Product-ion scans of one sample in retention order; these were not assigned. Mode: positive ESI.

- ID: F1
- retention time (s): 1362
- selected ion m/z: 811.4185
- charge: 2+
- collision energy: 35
#mass	Intensity
1222.6311	4.04
1221.6073	5.54
1165.5564	9.77
1164.5618	16.56
1065.4673	6.99
801.7310	4.40
793.9507	4.60
793.1591	6.81
788.9656	4.06
788.1149	15.26
737.4627	18.52
736.6171	100.00
727.6804	4.12
723.1280	7.73
722.4036	8.13
681.0246	9.16
680.1229	42.70
666.1349	13.48
$$$$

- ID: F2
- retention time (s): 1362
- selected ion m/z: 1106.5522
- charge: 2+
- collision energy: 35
#mass	Intensity
1856.8396	100.00
1855.8788	74.90
1838.8478	23.03
1837.9283	16.03
1743.7708	9.84
1628.6052	10.27
1501.7737	16.43
1500.7375	25.81
1085.8271	11.69
1074.0804	9.30
1062.2745	63.82
1053.4354	17.16
928.7676	10.12
919.3281	18.84
712.5439	9.63
623.4860	11.33
568.2570	12.72
357.2487	13.45
$$$$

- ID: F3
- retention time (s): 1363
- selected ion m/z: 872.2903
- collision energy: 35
#mass	Intensity
854.2119	7.52
853.2623	15.47
830.2734	17.07
813.3495	6.25
802.7183	11.51
801.8863	100.00
797.5775	10.10
771.9647	6.40
724.4119	5.70
577.4288	17.11
576.7834	63.67
568.4747	5.61
567.7848	17.77
562.8108	19.14
520.2511	30.52
511.9728	8.75
511.1517	7.10
506.4540	6.49
$$$$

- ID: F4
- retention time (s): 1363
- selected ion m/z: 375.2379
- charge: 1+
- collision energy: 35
#mass	Intensity
361.2834	27.27
359.6831	8.03
359.0349	36.60
358.0632	25.44
357.1182	86.08
352.1920	17.54
347.2048	22.02
343.2288	22.80
333.0597	11.36
331.0427	12.23
329.1360	33.30
308.0734	100.00
303.0460	9.71
238.9396	17.49
236.9945	14.32
212.8021	16.15
195.0786	8.14
164.1501	6.90
$$$$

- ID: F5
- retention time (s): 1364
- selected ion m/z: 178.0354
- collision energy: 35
#mass	Intensity
150.0354	2.42
149.0880	18.81
146.0312	4.25
135.1310	27.61
122.1317	8.78
121.1434	100.00
109.1342	7.42
107.1146	33.50
93.1293	4.72
83.1100	2.51
$$$$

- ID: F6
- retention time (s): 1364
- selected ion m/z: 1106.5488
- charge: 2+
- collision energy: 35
#mass	Intensity
1856.9597	100.00
1855.9791	33.54
1839.6134	9.15
1838.8279	31.54
1629.6619	16.70
1502.0121	17.02
1501.3785	10.48
1500.6215	17.75
1345.5486	24.96
1344.5042	14.09
1089.3313	11.90
1062.2937	71.68
1053.4844	19.58
928.7848	17.25
919.9116	18.51
869.1968	8.33
868.4016	14.09
357.2352	9.58
$$$$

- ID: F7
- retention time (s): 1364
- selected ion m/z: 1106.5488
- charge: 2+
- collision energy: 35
#mass	Intensity
1855.8002	39.89
1837.7649	33.72
1634.6570	31.30
1173.2183	100.00
1061.5189	28.44
1057.5770	32.98
1055.7511	41.55
1004.0884	25.34
1000.3243	74.56
995.7289	37.74
936.3821	40.97
868.7805	38.43
773.5219	24.21
669.5885	42.46
666.7404	22.50
647.9737	85.79
612.1924	32.67
610.0658	48.39
$$$$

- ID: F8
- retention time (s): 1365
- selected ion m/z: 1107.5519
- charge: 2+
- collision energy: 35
#mass	Intensity
1856.8373	100.00
1855.8035	24.73
1840.0294	6.17
1838.8766	8.34
1743.8712	5.94
1629.7533	8.29
1501.7170	27.83
1500.6854	11.93
1345.5375	19.34
1344.4877	15.55
1062.3372	57.81
1053.7036	12.05
1005.7729	6.57
928.9077	14.58
869.4987	5.39
868.4728	10.59
712.2467	5.74
357.2005	10.74
$$$$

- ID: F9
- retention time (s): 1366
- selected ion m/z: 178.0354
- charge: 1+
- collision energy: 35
#mass	Intensity
150.1670	3.88
149.0988	18.35
146.0197	6.48
136.1656	5.61
135.1092	29.27
121.1006	100.00
108.0465	5.73
107.0867	35.33
96.1106	2.60
95.0772	24.90
93.1184	5.06
81.0814	7.98
$$$$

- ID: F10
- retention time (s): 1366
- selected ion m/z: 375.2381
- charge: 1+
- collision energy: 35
#mass	Intensity
366.1772	17.76
361.8623	8.23
361.2517	25.46
360.0949	17.94
359.0150	20.75
358.2028	20.80
357.1360	100.00
352.8863	24.90
352.0898	30.00
347.1198	32.42
331.2978	21.83
328.9487	23.50
315.2803	8.23
307.9793	76.07
261.2177	10.42
213.2050	16.85
177.1055	10.52
145.1888	8.59
$$$$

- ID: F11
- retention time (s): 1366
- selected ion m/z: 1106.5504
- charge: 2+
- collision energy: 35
#mass	Intensity
1857.0001	71.24
1855.9359	63.53
1557.1929	20.72
1501.4877	27.29
1500.6263	74.41
1398.8397	21.69
1345.5321	41.19
1344.5967	47.41
1327.5265	26.44
1158.7544	27.42
1089.3907	20.59
1062.4530	100.00
928.9487	23.93
868.2965	32.50
713.2794	38.53
605.3061	25.44
396.0969	22.08
357.2384	55.27
$$$$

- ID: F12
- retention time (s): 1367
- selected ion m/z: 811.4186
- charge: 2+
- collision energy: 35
#mass	Intensity
1221.5992	7.08
1165.5271	10.44
1164.5631	16.32
1065.5063	9.05
994.6155	4.31
801.7731	6.65
794.0960	3.97
793.1637	5.63
788.5851	11.36
787.8812	13.82
737.5101	18.32
736.6080	100.00
727.7661	6.14
723.1408	9.22
722.3809	5.85
681.0158	9.73
680.0714	48.12
666.1073	14.40
$$$$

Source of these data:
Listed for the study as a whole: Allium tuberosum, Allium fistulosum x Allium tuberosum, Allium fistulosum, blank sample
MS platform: LTQ-FT (Thermo Fisher Scientific)
This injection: tissue: leaf; cultivar: Kinumidori; organism: Allium tuberosum
Dataset: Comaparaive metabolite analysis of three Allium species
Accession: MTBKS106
